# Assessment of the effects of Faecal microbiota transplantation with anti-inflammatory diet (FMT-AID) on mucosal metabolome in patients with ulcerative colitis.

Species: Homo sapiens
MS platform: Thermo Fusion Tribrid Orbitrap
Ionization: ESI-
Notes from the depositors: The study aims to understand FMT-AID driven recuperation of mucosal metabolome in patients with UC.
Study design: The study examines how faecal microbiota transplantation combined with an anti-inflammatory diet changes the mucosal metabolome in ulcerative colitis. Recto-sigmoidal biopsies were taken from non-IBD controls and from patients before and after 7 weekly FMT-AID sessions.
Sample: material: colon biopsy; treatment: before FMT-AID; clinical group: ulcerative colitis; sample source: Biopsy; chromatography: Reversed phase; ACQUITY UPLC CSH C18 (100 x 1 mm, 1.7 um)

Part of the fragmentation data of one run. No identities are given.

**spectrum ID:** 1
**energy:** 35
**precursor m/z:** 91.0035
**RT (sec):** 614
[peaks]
85.211=94
81.582=100
74.888=82
63.843=85
56.545=84
54.613=97

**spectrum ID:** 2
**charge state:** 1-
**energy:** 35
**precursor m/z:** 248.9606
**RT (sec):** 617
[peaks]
229.135=3
169.065=4
129.105=3
112.985=100
79.957=16
77.898=3
64.033=2

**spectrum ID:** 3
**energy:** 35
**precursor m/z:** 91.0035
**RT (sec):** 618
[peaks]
79.934=90
69.095=100
52.101=98

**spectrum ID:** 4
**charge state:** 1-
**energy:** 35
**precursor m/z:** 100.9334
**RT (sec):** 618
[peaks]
100.933=100
83.931=39
59.019=7

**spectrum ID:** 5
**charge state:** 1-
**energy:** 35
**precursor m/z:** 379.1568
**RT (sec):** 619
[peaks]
379.157=9
333.257=4
311.168=100
242.943=4
184.020=4
183.012=12
174.956=32
146.961=15
116.928=14
100.933=4
99.925=6
96.960=6
84.938=3
80.974=3

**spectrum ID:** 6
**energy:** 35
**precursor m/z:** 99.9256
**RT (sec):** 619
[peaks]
99.926=100
62.494=22
61.788=22
59.305=21
59.282=22
56.792=20

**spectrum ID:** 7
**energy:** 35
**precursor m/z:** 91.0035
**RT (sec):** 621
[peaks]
77.969=100
77.030=95
70.031=90
66.973=96

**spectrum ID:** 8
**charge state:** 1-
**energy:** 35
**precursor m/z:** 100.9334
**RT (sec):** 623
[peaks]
100.933=100
83.931=37
52.011=6

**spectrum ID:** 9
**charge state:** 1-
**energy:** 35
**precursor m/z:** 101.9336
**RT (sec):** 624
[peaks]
101.933=73
99.926=83
83.931=100

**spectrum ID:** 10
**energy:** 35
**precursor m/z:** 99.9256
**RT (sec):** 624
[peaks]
99.926=100
95.065=28
92.010=23
85.016=22
78.060=26

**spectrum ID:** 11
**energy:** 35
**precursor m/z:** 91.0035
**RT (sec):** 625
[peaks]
85.753=77
84.998=83
82.477=87
80.260=83
68.742=100
63.978=84
57.886=79
56.765=91
56.257=77

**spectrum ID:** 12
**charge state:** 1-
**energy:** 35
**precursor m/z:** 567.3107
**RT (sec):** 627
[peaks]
130.944=60
100.933=100

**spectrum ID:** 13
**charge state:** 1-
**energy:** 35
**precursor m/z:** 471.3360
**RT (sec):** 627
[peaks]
409.878=2
284.091=3
149.030=2
124.923=2
114.955=2
100.933=3
96.960=100
79.957=3
61.988=3

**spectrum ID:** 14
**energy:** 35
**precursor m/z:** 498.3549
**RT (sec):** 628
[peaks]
301.217=8
257.227=2
61.988=100

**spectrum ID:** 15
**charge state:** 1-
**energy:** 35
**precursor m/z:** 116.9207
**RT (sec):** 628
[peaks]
100.926=6
99.926=100
73.029=3

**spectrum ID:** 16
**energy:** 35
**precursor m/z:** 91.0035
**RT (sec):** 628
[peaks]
76.957=100
72.716=88
65.473=92
62.449=88
51.471=97
51.171=82

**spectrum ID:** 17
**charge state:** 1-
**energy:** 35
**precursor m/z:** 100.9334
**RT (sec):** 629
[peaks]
100.933=100
83.931=54
68.885=7

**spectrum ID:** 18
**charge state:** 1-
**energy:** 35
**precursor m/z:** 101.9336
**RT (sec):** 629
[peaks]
101.933=100
99.926=71
84.931=47
83.931=77

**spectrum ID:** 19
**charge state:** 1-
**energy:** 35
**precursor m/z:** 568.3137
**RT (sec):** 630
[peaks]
508.340=4
500.279=6
303.233=16
283.264=9
221.154=2
152.996=3
131.944=16
130.944=61
101.933=34
100.933=100
78.959=2

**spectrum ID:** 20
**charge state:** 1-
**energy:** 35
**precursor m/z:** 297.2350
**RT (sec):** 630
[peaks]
297.234=2
197.028=5
184.020=18
183.012=100
170.004=2
79.957=2

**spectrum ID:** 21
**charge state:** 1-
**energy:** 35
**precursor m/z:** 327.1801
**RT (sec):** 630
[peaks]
327.181=100
297.153=7
199.023=3
186.015=6
185.017=12
185.008=63
184.015=22
183.012=17
149.998=5
149.987=6
149.978=4
149.967=4
102.949=4
96.960=6

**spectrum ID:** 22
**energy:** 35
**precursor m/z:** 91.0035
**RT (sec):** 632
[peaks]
85.192=80
72.455=82
69.190=86
68.910=87
68.807=82
66.866=100
57.421=83

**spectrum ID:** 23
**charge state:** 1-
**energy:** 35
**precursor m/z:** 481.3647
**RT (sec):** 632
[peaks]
435.357=3
409.311=4
284.268=16
283.264=8
265.147=2
253.217=5
196.037=2
152.996=7
96.960=100
79.957=2
78.959=4

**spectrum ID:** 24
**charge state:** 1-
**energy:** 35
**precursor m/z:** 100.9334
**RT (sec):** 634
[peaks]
100.933=100
89.887=7
83.931=38

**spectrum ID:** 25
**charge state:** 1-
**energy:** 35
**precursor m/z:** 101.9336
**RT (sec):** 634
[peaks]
101.934=68
99.926=100
83.931=66

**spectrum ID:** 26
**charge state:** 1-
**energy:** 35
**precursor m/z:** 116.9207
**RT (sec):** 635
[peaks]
100.926=5
99.925=100
73.029=2

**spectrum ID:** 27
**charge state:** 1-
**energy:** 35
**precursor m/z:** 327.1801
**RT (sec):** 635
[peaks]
327.178=100
299.259=4
295.228=3
291.145=2
199.022=3
186.016=6
185.017=10
185.008=51
184.015=13
183.012=12
146.938=2
96.960=4
77.884=2
75.009=2

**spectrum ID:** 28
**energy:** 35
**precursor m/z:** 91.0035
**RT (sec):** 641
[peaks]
76.172=81
61.376=100
60.098=90
52.799=78

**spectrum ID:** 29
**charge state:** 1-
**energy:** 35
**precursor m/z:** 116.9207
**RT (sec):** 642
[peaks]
100.926=6
99.925=100
73.029=3

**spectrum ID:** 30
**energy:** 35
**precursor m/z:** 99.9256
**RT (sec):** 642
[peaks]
99.925=100
96.126=21
68.039=20
67.964=19
52.023=18

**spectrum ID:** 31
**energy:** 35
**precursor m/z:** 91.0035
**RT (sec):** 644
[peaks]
89.342=74
78.330=79
71.481=85
61.189=79
57.369=100
51.923=83

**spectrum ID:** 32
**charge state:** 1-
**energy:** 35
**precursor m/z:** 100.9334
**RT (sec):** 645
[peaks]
100.933=100
83.931=36
61.886=4
56.082=4

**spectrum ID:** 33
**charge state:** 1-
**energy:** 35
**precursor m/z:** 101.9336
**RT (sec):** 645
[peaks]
101.933=78
99.926=100
95.958=40
83.931=77

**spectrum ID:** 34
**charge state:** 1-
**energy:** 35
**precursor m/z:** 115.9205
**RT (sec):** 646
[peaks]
115.920=83
99.925=100
97.931=3
83.931=3

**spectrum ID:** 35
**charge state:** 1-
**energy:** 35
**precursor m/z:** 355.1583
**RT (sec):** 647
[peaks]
355.158=81
311.168=7
293.158=3
183.012=2
152.084=2
116.928=100
101.072=3
100.933=29
99.925=14
98.956=2
88.040=5
84.938=26
83.930=3

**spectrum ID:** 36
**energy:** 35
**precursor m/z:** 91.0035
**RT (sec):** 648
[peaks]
83.740=88
61.523=100
61.520=91
59.772=96
58.005=87
57.841=93
52.356=96

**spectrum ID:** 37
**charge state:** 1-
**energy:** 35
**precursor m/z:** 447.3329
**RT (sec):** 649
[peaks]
347.083=12
311.169=42
279.233=65
191.919=28
176.130=12
160.113=12
153.919=12
149.001=39
118.899=12
113.875=13
108.996=12
94.981=12
78.959=100
61.988=24

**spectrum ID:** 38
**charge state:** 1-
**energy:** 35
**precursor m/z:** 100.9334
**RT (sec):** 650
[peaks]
100.933=100
83.931=37
62.925=4

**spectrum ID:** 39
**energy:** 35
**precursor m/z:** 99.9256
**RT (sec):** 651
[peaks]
99.925=100
90.658=18
67.119=17
61.886=16
56.801=18
54.505=19
50.283=17

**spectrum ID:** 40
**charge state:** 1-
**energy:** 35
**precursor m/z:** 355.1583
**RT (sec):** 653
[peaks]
355.158=68
311.168=7
308.904=2
305.835=2
116.928=100
100.933=27
99.926=15
96.960=3
88.040=4
84.938=27

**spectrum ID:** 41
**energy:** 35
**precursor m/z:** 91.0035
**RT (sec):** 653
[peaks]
86.181=84
69.235=99
68.271=90
59.720=100

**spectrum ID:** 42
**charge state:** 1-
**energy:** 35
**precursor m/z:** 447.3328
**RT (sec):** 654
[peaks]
421.969=9
311.169=19
279.233=100
218.768=8
199.232=9
174.956=12
149.001=29
138.051=8
116.928=9
89.024=9
78.959=52
69.989=8

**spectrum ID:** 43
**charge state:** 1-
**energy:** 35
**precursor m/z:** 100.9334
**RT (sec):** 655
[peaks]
100.933=100
83.930=41
57.034=7
52.024=6

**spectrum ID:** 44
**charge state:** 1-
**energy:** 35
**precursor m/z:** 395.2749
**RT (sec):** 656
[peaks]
372.764=30
315.709=22
210.759=27
145.099=21
130.087=25
78.959=100

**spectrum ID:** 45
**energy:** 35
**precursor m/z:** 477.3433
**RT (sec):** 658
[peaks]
281.249=15
280.236=100
279.233=40
214.048=3
197.041=3
196.038=12
140.011=6
78.959=12

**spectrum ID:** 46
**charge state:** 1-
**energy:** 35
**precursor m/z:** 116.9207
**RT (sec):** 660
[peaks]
100.926=6
99.925=100
73.029=3

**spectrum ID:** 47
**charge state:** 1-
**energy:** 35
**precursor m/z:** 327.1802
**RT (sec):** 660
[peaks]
327.177=100
299.258=4
186.016=5
185.017=10
185.008=58
184.015=13
183.012=13
150.005=3
149.997=5
149.988=7
149.980=6
149.971=3
149.963=3
96.960=3

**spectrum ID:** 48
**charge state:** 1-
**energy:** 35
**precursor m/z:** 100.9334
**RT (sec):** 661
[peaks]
100.933=100
83.931=42
83.027=6
73.907=6

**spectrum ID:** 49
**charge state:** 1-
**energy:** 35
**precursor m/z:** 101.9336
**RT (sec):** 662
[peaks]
99.926=76
83.931=100
59.971=47

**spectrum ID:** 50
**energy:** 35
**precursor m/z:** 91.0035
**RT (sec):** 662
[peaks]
77.075=84
74.512=100
59.158=97
58.602=84
54.101=82
51.598=91

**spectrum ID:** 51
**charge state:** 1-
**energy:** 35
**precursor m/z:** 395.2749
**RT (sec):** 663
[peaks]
379.762=28
350.952=29
327.179=45
306.279=33
282.891=32
267.862=29
180.875=27
149.116=25
130.087=32
78.959=100

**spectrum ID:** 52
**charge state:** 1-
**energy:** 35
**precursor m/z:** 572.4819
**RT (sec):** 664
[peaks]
390.348=12
331.264=13
256.236=13
255.233=22
250.762=12
152.995=79
152.161=12
150.004=20
149.996=25
149.987=20
149.978=22
149.969=14
78.959=19
61.988=100

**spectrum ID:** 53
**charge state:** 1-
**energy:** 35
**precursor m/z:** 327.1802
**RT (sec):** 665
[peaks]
327.177=100
299.259=7
281.249=13
272.729=4
225.802=4
186.015=6
185.017=9
185.008=66
184.015=17
183.011=18
51.022=4

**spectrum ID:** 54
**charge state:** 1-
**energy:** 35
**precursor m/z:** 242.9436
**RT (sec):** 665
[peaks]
225.148=10
186.828=12
174.956=83
160.977=12
150.009=12
150.000=19
149.992=20
149.983=28
149.975=17
149.967=14
149.888=9
146.961=100
118.966=47
107.073=10

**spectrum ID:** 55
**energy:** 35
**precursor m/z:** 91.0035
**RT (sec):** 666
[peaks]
76.334=90
76.195=87
75.519=100
67.641=96
64.099=98
55.223=97

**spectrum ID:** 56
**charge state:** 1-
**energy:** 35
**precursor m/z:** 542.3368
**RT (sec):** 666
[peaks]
482.315=84
481.313=25
480.309=9
257.239=71
256.236=100
255.233=93
242.080=2
226.074=4
225.073=6
224.069=11
168.043=3
152.996=3
78.959=11

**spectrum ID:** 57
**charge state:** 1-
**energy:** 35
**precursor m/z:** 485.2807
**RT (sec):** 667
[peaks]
485.282=100
482.373=9
380.155=8
329.864=7
289.082=8
256.809=6
152.996=12
150.897=8
147.884=8
120.139=8
96.960=10
83.014=6

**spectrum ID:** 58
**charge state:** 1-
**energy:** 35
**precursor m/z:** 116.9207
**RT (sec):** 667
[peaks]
100.926=6
99.925=100
89.024=3
73.029=9

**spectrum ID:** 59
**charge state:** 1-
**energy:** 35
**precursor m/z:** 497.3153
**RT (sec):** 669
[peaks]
485.561=28
479.654=21
445.106=21
372.789=24
290.355=19
288.682=27
269.248=33
248.834=22
152.995=54
113.006=19
96.960=100
79.957=35
68.905=21

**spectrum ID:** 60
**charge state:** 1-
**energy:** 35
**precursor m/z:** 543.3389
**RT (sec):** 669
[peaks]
483.318=68
482.316=26
481.311=14
258.242=35
257.239=58
256.236=100
255.233=68
226.074=4
225.073=7
224.069=8
152.996=9
149.991=4
149.985=5
78.959=14
